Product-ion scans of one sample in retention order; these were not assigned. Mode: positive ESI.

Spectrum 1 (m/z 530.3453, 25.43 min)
513.3065 100
474.2948 49
473.2805 33
475.2760 23
512.3472 21
409.2884 13
408.2869 8
389.2128 7
122.0070 4
270.2892 4
511.4348 4
456.2676 3
418.2894 3
484.2668 3
417.2002 3
457.3109 3
271.2256 2
419.1886 2

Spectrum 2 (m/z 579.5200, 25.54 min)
579.5283 100
266.2189 35
265.2283 25
240.1872 18
239.1978 17
267.2135 12
322.2409 11
505.4610 8
248.1914 8
561.4210 7
523.3518 7
247.1992 6
241.2017 6
323.3156 6
321.2683 6
504.5085 5
135.0401 3
151.0860 3
249.1913 3
149.0855 2
123.0600 2
137.0653 2
165.1013 2
136.0541 2
221.1857 2
150.0783 2
166.1650 2
163.1071 2

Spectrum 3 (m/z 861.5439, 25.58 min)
184.0728 100
283.0181 90
284.0216 28
285.0226 21
579.5250 17
185.0768 11
578.5223 5
236.0282 3
95.0853 3
601.4962 2
104.1067 2
577.5185 2

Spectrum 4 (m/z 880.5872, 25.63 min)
862.5928 100
625.5948 39
184.0178 24
286.9342 20
863.6310 17
844.7278 16
621.5026 14
570.3203 11
824.5526 8
569.3998 8
836.5963 7
845.6302 7
695.6945 6
834.6403 5
577.5526 5
339.2576 4
746.4384 4
791.7559 4
603.3762 4
607.5440 4
751.4061 4
572.2483 3
852.4449 3
385.3477 3
599.5640 3
865.5042 3
579.2496 3
612.5101 3

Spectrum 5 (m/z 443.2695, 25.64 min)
387.2076 100
443.2694 96
331.1454 37
298.3102 6
275.0824 5
386.1962 3

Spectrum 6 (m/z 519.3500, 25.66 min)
388.2104 100
389.2133 92
445.2762 44
332.1482 33
444.2726 32
387.2071 31
407.2239 22
406.2205 21
463.2875 20
333.1512 18
331.1454 15
462.2834 15
519.3527 6
443.2698 5
405.2170 5
276.0849 2
419.2343 2

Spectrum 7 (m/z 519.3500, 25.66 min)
462.3235 100
463.2505 33
461.4018 16
444.3242 13
500.3545 8
406.2599 4
445.3354 4
388.2442 3
501.3643 3
443.3226 2

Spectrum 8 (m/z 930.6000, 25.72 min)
912.6003 100
577.5953 29
913.6515 20
894.5786 14
819.5279 10
874.7828 8
538.3958 8
656.3201 8
660.5453 8
874.1030 7
599.4018 7
870.8330 6
638.5877 6
872.6430 6
474.2324 6
589.2712 6
529.4118 6
626.5379 5
886.4869 5
780.4855 5
259.2414 5
878.8807 5
844.5930 5
653.1246 5
767.4747 5
702.1921 4
876.6050 4
670.5879 4

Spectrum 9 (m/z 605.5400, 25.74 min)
265.2082 100
266.2066 94
322.2450 33
530.5146 26
321.2445 24
267.2049 22
248.1903 20
247.1902 20
531.4935 17
323.2610 10
135.0491 10
149.0607 8
548.5311 6
151.0720 6
165.0915 6
163.0836 5
549.4753 4
587.4940 4
136.0363 4
150.0675 4
249.1854 4
137.0534 3
177.0868 3
304.2496 3
529.5261 3
164.0751 3
152.1647 3
153.0657 3

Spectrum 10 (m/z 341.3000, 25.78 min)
285.2185 100
267.2222 52
97.0900 25
95.0781 23
109.0610 19
123.0583 18
81.0634 16
111.0705 15
249.1824 14
137.0749 13
83.0950 12
266.2117 8
85.1190 7
151.0834 6
125.0701 6
268.2267 5
116.0113 5
165.0923 4
265.2107 4
248.1964 4
99.0938 3
193.1276 3
323.3172 3
179.1262 3
296.2963 3
284.1476 3
153.0654 2
135.0566 2

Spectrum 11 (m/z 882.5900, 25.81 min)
864.5720 100
577.5667 15
622.5795 13
846.5330 12
865.5397 12
184.0017 9
286.7312 7
506.3573 7
697.4617 6
623.5724 5
283.0905 5
508.4260 5
854.5527 5
669.4899 4
847.5287 4
822.4634 4
600.4125 4
625.6656 3
826.5586 3
673.5284 3
614.3979 3
626.6349 3
823.6290 2
790.9332 2
621.7371 2
741.5817 2
686.5992 2
522.2903 2

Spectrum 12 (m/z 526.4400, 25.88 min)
526.4369 100
507.4232 63
271.2820 32
270.2787 26
195.1377 17
508.4261 15
196.1410 11
343.2302 10
342.2270 7
282.1778 6
281.1742 5
325.2197 4
272.2852 3

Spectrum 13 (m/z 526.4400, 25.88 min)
507.4753 100
508.4546 22
271.2802 17
270.2864 15
343.2478 4
282.1763 3
281.1537 3
195.1223 3
342.2282 3
196.1304 2

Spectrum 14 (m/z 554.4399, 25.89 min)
554.4361 100
536.4387 58
344.2486 47
270.2313 31
345.2414 29
288.2429 27
537.4240 6
372.1893 6
428.2641 4
295.1286 3
326.2499 3
498.3063 2
311.1769 2
518.3516 1

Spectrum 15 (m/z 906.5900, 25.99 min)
888.6360 100
846.7574 45
646.6265 33
889.8218 32
763.5389 27
632.4539 22
818.4111 21
874.5922 20
801.7766 17
273.2124 16
608.6835 15
891.3678 14
850.6504 13
870.5493 12
868.6575 12
446.5439 12
708.6251 11
749.5148 11
620.4539 11
540.6990 11
766.5206 11
871.6624 10
804.4829 10
826.5181 10
651.1874 10
571.3574 9
707.7944 9
613.3754 9

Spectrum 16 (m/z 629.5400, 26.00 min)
342.2746 100
341.2952 67
343.2751 46
270.1927 6
269.1753 5
612.1022 4
203.1223 3
204.1163 3
594.2320 3
344.2490 3
271.2036 2
396.2700 2

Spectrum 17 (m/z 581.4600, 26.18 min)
581.4599 100
270.2786 60
271.2820 33
563.4490 6
337.2002 4
338.2036 3
237.1115 3
562.4453 3
281.1378 2
525.3118 1
141.0542 1
469.2498 1
371.0457 1

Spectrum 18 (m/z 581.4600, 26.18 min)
270.2473 100
271.2479 42
563.4567 21
562.4644 17
525.2985 14
337.1411 6
371.0196 5
338.1830 3

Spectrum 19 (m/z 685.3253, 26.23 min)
668.3556 100
551.4238 85
550.4138 23
667.5721 17
622.2495 8
650.3314 4
629.2993 3
669.1122 3
270.3243 3
655.5200 2

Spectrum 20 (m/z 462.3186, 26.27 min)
289.2008 100
445.2861 77
389.2937 56
333.1513 41
444.5016 35
225.1447 27
406.2535 22
424.3185 19
447.3145 13
388.3329 13
312.3854 12
233.1562 11
427.2997 8
222.1379 8
426.3202 7
345.2506 6
405.2471 5
181.1490 5
371.3616 3
311.3266 3
354.3821 3
443.4702 3
453.5098 3
399.3766 2
402.4371 2
286.2414 2

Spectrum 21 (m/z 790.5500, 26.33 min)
605.5264 100
772.5311 31
756.5270 11
604.5649 10
183.9735 9
603.5347 7
606.1749 4

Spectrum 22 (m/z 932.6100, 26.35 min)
914.6155 100
627.5367 52
286.9653 31
896.6437 24
876.5721 22
915.5643 19
903.6141 15
672.6221 10
747.5209 10
878.7499 10
691.1265 7
674.5579 6
736.6465 5
898.4735 5
921.0585 4
803.5878 4
900.1851 4
628.5231 4
897.5717 4
599.5983 4
342.1465 4
924.5274 4
650.6416 4
288.0234 4
785.6169 4
673.7654 4
668.5378 3
671.7620 3

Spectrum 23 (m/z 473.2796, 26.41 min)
417.2175 100
361.1553 77
305.0928 20
427.3169 17
211.0513 9
373.2700 7
327.2282 5
473.2812 4

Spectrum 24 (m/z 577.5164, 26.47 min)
577.5223 100
265.1725 45
239.1479 23
321.2410 18
503.5263 11
247.1758 10
313.2279 6
237.2173 5
151.1192 4
149.0942 3
135.0353 3
137.0196 3
165.1015 3
123.1147 2
221.2136 2
341.3163 2
163.0863 2
267.2611 2
121.0595 2
521.4006 2
191.0846 2
303.3040 1
266.0786 1
219.2015 1
179.1878 1
177.1785 1
240.0501 1
195.1557 1

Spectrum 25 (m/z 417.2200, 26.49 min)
361.1554 100
305.0929 63
417.2171 51
211.0514 23
119.0853 7
120.0887 4

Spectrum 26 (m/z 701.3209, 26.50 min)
339.9717 100
622.2537 11
650.2670 10
265.2267 10
608.2276 6
251.2196 5
666.4001 5
683.4816 5
247.1901 4
538.1975 4
524.1443 4
510.1186 4
496.0509 3
566.1699 3
552.2593 3
689.8083 3
482.1088 2
594.2615 2

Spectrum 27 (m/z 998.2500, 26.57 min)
624.2316 100
622.2103 68
623.2476 34
642.2794 15
981.1999 14
640.2686 8
340.0549 6
641.2420 6
342.0290 4
596.2895 2
265.2719 2

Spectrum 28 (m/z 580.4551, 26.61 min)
270.2262 100
580.4510 64
562.4335 28
337.1327 7
547.4494 3
184.0048 3

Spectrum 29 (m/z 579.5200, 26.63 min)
270.2124 100
579.5233 42
562.4535 33
266.2013 9
337.1513 9
265.1826 7
561.4958 4
267.2596 4
239.1939 4
523.3870 4
240.1417 4
270.8290 4
505.4784 3
322.2559 3
237.1120 2
281.0493 2

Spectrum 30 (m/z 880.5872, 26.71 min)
862.6178 100
570.4527 33
863.7001 23
625.6257 13
793.5892 13
621.5701 12
838.1790 11
184.0480 9
821.5067 9
794.8314 9
864.7953 9
820.6400 7
845.7178 6
604.6295 6
654.6306 6
844.7156 6
620.5370 6
834.3233 6
605.7465 5
836.7125 5
852.6635 5
577.6526 5
628.5377 5
807.5943 5
544.4640 5
779.6050 4
872.1397 4
684.4800 4

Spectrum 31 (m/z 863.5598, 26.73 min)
845.6108 100
678.5502 91
603.5314 39
511.3778 30
510.4256 23
652.6570 20
819.6944 19
677.6970 10
827.5638 8
184.0449 7
539.2869 6
649.4663 5
846.7055 4
651.7654 4
776.5677 4
579.4658 3
650.6081 3
809.6183 3
583.5572 3
855.9056 3
834.6118 3
785.8831 3
817.6241 3
765.7120 2
523.2974 2
722.5772 2
679.3519 2
581.3824 2

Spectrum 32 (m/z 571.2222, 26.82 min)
554.1037 100
197.1517 18
339.9800 11
515.3241 8
311.2740 7
552.6071 4
514.3358 4
215.0892 3
562.7506 2

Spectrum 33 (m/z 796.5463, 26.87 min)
778.5582 100
611.5719 81
583.5397 77
184.0031 44
655.6001 21
681.4918 18
779.5649 13
544.4013 11
459.2567 10
509.5409 10
227.2509 10
338.2876 10
670.6006 9
760.6024 8
796.5474 7
433.2739 7
653.6512 6
364.3261 6
523.5226 6
389.3095 6
405.2504 5
407.1940 5
491.5125 5
601.5244 4
663.5889 4
628.7327 4
556.3214 4
777.6678 3

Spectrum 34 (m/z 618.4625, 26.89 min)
279.2123 100
600.4390 94
265.2044 85
335.2673 40
342.2978 40
601.4166 36
531.3917 34
543.5324 33
343.2862 30
280.2000 26
266.2004 24
247.1815 21
341.2974 21
321.2624 20
544.5145 20
261.2414 17
583.4742 12
562.4756 12
336.2825 11
135.0230 11
149.0580 10
344.2513 9
561.5106 9
277.2427 8
582.6024 8
184.0133 8
545.4292 7
165.1031 7

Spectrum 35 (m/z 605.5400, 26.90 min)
605.5475 100
265.1997 48
342.2663 35
266.2106 22
341.2906 21
267.2173 18
343.2654 17
321.2445 12
320.2467 10
531.4977 10
247.1954 10
530.5134 10
549.3911 8
587.4447 8
264.1945 7
319.2259 7
263.1864 7
248.1884 6
322.2569 6
268.2898 5
135.0320 5
149.0615 4
163.0824 4
249.1937 4
246.1690 3
548.5858 3
314.2543 3
245.1963 3

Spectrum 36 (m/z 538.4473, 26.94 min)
520.4647 100
270.2532 70
521.4068 25
288.2654 14
295.1589 14
356.2566 7
283.3112 5
271.2136 4
282.2397 4
519.5226 4
412.3179 3
184.0435 3
240.0520 3
482.2675 2
467.4801 2

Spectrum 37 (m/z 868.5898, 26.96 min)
850.6068 100
184.0761 16
683.5305 14
832.6292 13
809.5345 9
508.4201 7
564.2361 7
851.6198 6
770.6414 6
628.5917 6
600.4099 5
627.5189 5
544.3929 5
584.1227 4
768.5988 4
454.3786 4
781.5880 3
833.4673 3
497.2072 3
808.5842 2
753.5084 2
754.6681 2

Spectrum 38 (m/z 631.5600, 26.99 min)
346.2568 100
631.5621 85
345.2729 72
290.2146 25
289.2197 22
267.2334 22
556.5507 22
347.2647 20
268.2225 19
163.0888 18
342.2828 17
272.2061 16
271.2075 15
341.2906 15
328.2488 12
189.1247 11
574.5505 11
145.0528 10
175.0819 10
343.3006 9
327.2357 9
161.0780 9
201.1270 9
187.1087 9
203.1276 9
164.0958 8
159.0736 8
557.5295 8

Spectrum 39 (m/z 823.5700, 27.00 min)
805.5159 100
563.5459 68
610.5427 35
184.0424 22
806.5043 22
638.5518 21
609.5152 10
651.5759 7
339.2467 6
682.5399 6
787.5660 5
559.4147 5
387.3988 5
708.5378 4
341.3809 4
550.5078 4
680.5016 4
725.6870 3
788.3958 3
571.4555 3
432.3482 3
707.5629 3
791.7130 3
697.6652 3
637.5399 3
628.6660 3
624.5406 3
683.6924 3

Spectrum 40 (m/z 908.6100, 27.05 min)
890.8204 100
648.5413 89
879.6912 52
650.6797 46
908.6113 41
652.4197 26
666.5936 20
723.5750 18
712.6768 18
623.8200 18
649.6552 15
282.8268 15
626.7094 14
742.0033 12
653.7612 12
647.5743 11
891.8962 11
532.2136 10
362.2938 10
658.5121 9
761.4007 9
787.6929 8
779.7505 8
511.4610 8
631.1901 8
355.2666 8
872.6962 7
555.8807 7

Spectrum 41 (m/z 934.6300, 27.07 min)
674.6078 100
934.6265 93
916.7645 78
287.1110 29
899.7013 23
898.7156 20
749.4579 18
878.6710 16
676.5728 15
917.6768 15
649.6262 13
673.6036 12
288.0602 11
629.5887 11
607.4240 9
816.5511 8
905.7726 8
571.4868 8
655.5084 7
874.7405 7
512.6849 6
510.6138 6
686.5895 6
650.4109 6
694.4836 6
821.7254 6
832.7146 5
890.7103 5

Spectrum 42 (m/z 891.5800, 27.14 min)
631.6593 100
873.6105 45
630.5314 33
629.5971 22
874.5723 9
855.6613 8
862.5840 7
677.6198 6
859.7207 5
539.2925 5
706.7032 4
831.6457 4
649.6699 4
346.2905 3
345.2932 3
750.6445 3
632.6058 3
184.0167 3
607.3509 3
342.3206 3
347.3607 3
584.4382 3
567.3107 3
628.4268 3
856.5203 3
605.4500 2
848.5208 2
651.5490 2

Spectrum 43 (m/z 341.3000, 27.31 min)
285.2068 100
267.2150 44
266.2061 24
95.0823 23
97.0946 23
109.0690 19
81.0800 18
284.1310 17
123.0568 16
323.2365 15
111.0894 14
248.2083 13
249.2068 13
137.0525 12
83.1003 10
265.1808 9
271.1765 9
151.0901 7
85.1135 6
135.0588 6
125.0825 6
247.2084 5
177.1090 5
165.0915 5
322.2563 5
121.0504 5
149.0882 4
164.1783 4

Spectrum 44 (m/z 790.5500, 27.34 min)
605.5757 100
772.5977 13
604.6144 11
603.5849 8
184.0262 5
756.6018 3
606.5760 2

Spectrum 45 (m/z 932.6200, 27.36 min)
914.6749 100
915.7650 30
286.9940 21
897.5805 15
896.6353 14
903.6185 12
930.4380 10
888.6254 8
747.6229 7
806.2694 7
803.5527 7
798.5836 7
564.4774 7
649.5445 6
877.8416 6
886.6586 5
577.4587 5
902.4930 5
677.6951 5
635.4591 5
572.3595 5
876.6117 5
845.6265 4
672.7971 4
890.5707 4
629.7066 4
691.4221 3
871.9502 3

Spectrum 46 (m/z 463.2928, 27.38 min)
463.2930 100
427.3163 27
363.2049 26
92.9530 7
201.0364 7
104.0053 6
402.6739 6
157.8083 6
170.0645 6

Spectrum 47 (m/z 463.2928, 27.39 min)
427.3511 100
363.2057 68
445.3240 15
433.2767 8
407.2571 8
196.9862 4

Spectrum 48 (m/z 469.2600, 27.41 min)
433.2672 100
399.1779 53
413.2372 6
451.3504 5
433.9837 5
412.3156 2

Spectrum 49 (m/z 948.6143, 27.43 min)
930.6048 100
819.5905 75
948.6011 72
931.7618 68
629.4706 41
875.5850 27
913.6622 23
801.5168 22
912.7078 15
763.4297 13
731.4450 13
818.9664 11
904.6678 9
857.6145 8
934.8426 7
527.4098 7
627.5251 7
688.5522 7
745.3248 6
749.5170 6
693.5561 6
653.4669 6
848.6996 6
564.4845 6
856.1200 5
858.3839 5
523.5320 5
545.3579 5

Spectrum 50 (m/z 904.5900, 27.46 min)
886.6384 100
887.5897 28
868.5764 23
858.2418 16
876.5701 12
848.6639 11
785.8911 10
709.6827 10
860.8433 8
834.5545 7
649.5956 7
832.7175 7
869.6823 6
611.6296 6
786.5893 6
763.6383 6
604.9645 6
341.3326 5
510.6232 5
817.4836 5
792.5491 5
623.4073 4
661.6061 4
629.5945 4
519.4456 4
783.5309 4
465.4335 4
631.4338 4

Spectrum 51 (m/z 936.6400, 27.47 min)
751.4303 100
750.4703 63
695.3721 28
733.4408 27
807.4946 24
694.4222 22
901.6166 21
676.5172 18
789.4795 16
732.4426 15
749.5673 13
806.6780 13
845.5406 11
863.3964 10
528.3934 7
639.3049 7
693.4380 5
638.3832 5
788.4630 5
677.3798 4
529.3947 4
675.4423 3
731.4186 2
283.0676 2
527.4231 2
844.6022 2

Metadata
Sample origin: Homo sapiens
MS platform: LTQ Orbitrap Velos
Preparation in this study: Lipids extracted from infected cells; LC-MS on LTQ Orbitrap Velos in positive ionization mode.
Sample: material: cells; time: 60 h post-infection; method: lipidomics, positive ionization, LTQ Orbitrap Velos; treatment: icSARS-CoV infection; dose: MOI 5; strain: 2B4
Project: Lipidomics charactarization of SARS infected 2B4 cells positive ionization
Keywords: proteomics
